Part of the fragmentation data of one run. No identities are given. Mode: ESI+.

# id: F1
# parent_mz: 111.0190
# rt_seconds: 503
m/z (Th)	INTENSITY
78.9972	386
79.9956	118
83.9958	151
88.0040	915
89.0006	134
93.0030	101
97.0089	999
101.0085	134
105.0121	97
106.0132	252
107.0140	92
//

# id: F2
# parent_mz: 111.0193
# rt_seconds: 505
m/z (Th)	INTENSITY
78.9982	355
79.0555	31
79.9946	165
83.9927	70
84.9873	49
88.0040	999
89.0061	203
91.0085	59
93.0022	147
97.0088	450
98.0005	255
100.0141	67
106.0148	198
//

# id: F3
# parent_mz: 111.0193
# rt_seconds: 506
m/z (Th)	INTENSITY
78.9982	349
80.9872	35
83.9976	257
88.0033	217
97.0093	999
98.0001	78
100.0132	64
101.0135	92
105.9858	69
106.0131	87
//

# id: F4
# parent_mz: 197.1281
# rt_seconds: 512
m/z (Th)	INTENSITY
84.0786	65
116.0573	74
120.0778	76
123.1150	76
124.1060	105
125.1078	62
141.1407	74
154.0738	62
154.1008	82
169.1328	215
178.0908	65
179.1284	85
197.1252	999
//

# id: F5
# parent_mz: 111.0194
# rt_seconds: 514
m/z (Th)	INTENSITY
78.9989	820
83.9958	185
88.0042	999
89.0036	503
92.0476	165
93.0020	516
97.0086	999
97.9980	159
106.0138	159
108.0100	159
111.0190	271
//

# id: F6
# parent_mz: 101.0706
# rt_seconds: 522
m/z (Th)	INTENSITY
100.0728	109
100.0886	147
101.0720	999
//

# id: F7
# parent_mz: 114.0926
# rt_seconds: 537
m/z (Th)	INTENSITY
80.9971	49
95.0006	61
96.0783	33
114.0938	999
//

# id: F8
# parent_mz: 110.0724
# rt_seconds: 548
m/z (Th)	INTENSITY
79.9946	148
88.0042	131
89.0022	118
97.0112	93
98.0115	118
110.0722	999
//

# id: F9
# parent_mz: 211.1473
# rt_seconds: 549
m/z (Th)	INTENSITY
84.0929	38
86.1002	284
112.0511	59
138.1295	106
152.0533	92
153.0694	53
154.0798	95
183.1429	86
184.1600	41
195.1382	50
211.1472	999
//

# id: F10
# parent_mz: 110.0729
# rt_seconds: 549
m/z (Th)	INTENSITY
78.9898	71
84.0463	47
88.0053	326
97.0098	93
100.9983	99
110.0731	999
//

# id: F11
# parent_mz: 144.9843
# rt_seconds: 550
m/z (Th)	INTENSITY
103.0478	58
118.0609	42
121.9675	999
123.0196	69
123.9516	134
123.9727	148
131.9642	335
133.9547	92
133.9672	74
144.9868	153
//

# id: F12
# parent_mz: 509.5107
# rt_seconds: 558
m/z (Th)	INTENSITY
253.2645	205
254.2541	779
255.2562	140
271.2788	365
272.2795	100
281.2984	205
282.2840	999
283.2904	92
299.3115	365
300.3145	131
310.3145	115
311.3191	75
327.3405	71
509.5103	631
//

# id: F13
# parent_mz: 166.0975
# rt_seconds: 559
m/z (Th)	INTENSITY
83.0585	195
85.0766	151
97.0650	102
108.0850	120
120.0828	999
122.0859	222
124.0543	195
124.0885	346
125.0861	253
126.0664	89
126.0933	209
132.0703	107
148.0871	75
149.0842	231
//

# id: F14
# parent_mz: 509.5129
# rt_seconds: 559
m/z (Th)	INTENSITY
226.2234	176
243.2479	74
253.2677	247
254.2526	999
255.2573	142
271.2798	477
281.2968	171
282.2856	996
283.2856	99
299.3101	361
300.3164	94
309.3350	74
310.3161	205
509.5175	526
//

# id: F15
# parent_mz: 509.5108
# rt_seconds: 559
m/z (Th)	INTENSITY
226.2180	264
243.2459	155
253.2663	146
254.2523	999
255.2536	146
271.2775	512
281.2998	310
282.2852	560
283.2870	254
299.3116	641
309.3354	208
310.3164	258
327.3426	243
509.5135	658
//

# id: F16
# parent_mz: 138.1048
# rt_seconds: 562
m/z (Th)	INTENSITY
79.0209	215
83.0639	103
96.0627	63
98.0623	92
110.0439	77
110.0935	55
111.0904	55
112.0772	75
112.1177	83
116.9735	72
121.0306	52
121.0766	80
123.0549	86
138.1053	999
//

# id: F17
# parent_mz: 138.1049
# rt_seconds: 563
m/z (Th)	INTENSITY
79.0198	245
80.9480	130
109.1060	63
110.0393	49
111.0979	123
121.0735	70
122.0659	105
138.1043	999
//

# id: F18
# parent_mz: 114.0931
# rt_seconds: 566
m/z (Th)	INTENSITY
92.0079	102
96.0811	51
99.9942	72
108.0121	72
114.0918	999
//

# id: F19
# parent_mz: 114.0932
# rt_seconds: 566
m/z (Th)	INTENSITY
86.9931	64
90.0033	161
114.0929	999
//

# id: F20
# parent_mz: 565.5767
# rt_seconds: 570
m/z (Th)	INTENSITY
237.1664	54
281.3000	408
282.2851	992
283.2856	405
284.2769	75
299.3103	698
309.3326	499
310.3149	999
311.3159	372
312.3279	61
327.3417	496
328.3471	170
460.1352	64
565.5760	974
//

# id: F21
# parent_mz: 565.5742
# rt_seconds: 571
m/z (Th)	INTENSITY
83.0849	24
281.2502	29
281.3011	280
282.2835	999
283.2873	165
299.3097	436
300.3170	99
309.3321	166
310.3146	849
311.3174	285
327.3435	410
328.3448	78
562.4212	37
565.5784	554
//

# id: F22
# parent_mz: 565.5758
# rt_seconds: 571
m/z (Th)	INTENSITY
281.3020	249
282.2835	819
283.2872	158
299.3106	395
300.3115	48
309.3315	300
310.3155	999
311.3220	208
312.3182	21
327.3442	296
328.3464	64
565.5769	617
//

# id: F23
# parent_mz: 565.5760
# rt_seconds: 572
m/z (Th)	INTENSITY
281.2991	225
282.2844	866
283.2869	139
284.2950	28
299.3096	531
300.3177	92
309.3321	257
310.3165	999
311.3187	171
312.3210	24
327.3419	378
328.3444	96
547.5558	27
565.5777	957
//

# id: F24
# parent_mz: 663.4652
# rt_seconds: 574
m/z (Th)	INTENSITY
147.1178	134
251.0508	193
327.0830	396
383.1495	270
384.1513	139
439.2085	403
440.2106	197
495.2722	671
496.2749	186
551.3350	313
552.3373	122
607.4000	797
608.4057	380
663.4647	999
//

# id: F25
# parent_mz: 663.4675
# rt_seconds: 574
m/z (Th)	INTENSITY
147.1253	128
251.0526	345
327.0807	398
328.0823	145
383.1461	297
385.1508	90
439.2118	579
440.2162	217
495.2766	452
496.2746	324
551.3408	170
607.3962	999
608.4047	425
663.4619	610
//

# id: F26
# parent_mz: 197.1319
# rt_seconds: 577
m/z (Th)	INTENSITY
84.0813	69
104.0518	78
110.0961	66
120.0842	92
128.0746	98
139.0765	61
141.1279	64
153.0641	87
154.0747	150
168.0793	90
178.1219	61
180.1466	69
181.1644	98
197.1310	999
//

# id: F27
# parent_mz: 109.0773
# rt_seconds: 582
m/z (Th)	INTENSITY
79.0039	90
82.0649	93
88.0048	228
93.0652	84
109.0771	999
//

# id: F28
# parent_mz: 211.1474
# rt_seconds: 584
m/z (Th)	INTENSITY
85.0273	101
86.0978	222
98.0621	187
99.0644	90
136.1216	51
138.1275	90
154.0772	94
168.0079	82
195.1146	82
209.1323	66
211.1499	999
//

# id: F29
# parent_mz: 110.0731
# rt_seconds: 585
m/z (Th)	INTENSITY
78.0003	140
79.0004	152
88.0074	483
93.0455	129
97.0116	572
98.0023	213
100.0167	129
106.0164	202
110.0762	999
//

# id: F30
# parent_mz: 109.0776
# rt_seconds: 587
m/z (Th)	INTENSITY
82.0694	32
88.0056	230
92.0356	46
93.0461	36
97.0099	93
101.0537	40
109.0780	999
//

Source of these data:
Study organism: Homo sapiens
Acquired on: maXis
Setting: anaerobic
Medium: tryptic soy broth
Strain: Catabacter hongkongensis AB8 9
Extract: SPE, 100% methanol elution
Material: culture supernatant
Method: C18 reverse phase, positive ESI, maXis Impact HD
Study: HMP cultures full set
Keywords: bacteria, cultures, gut
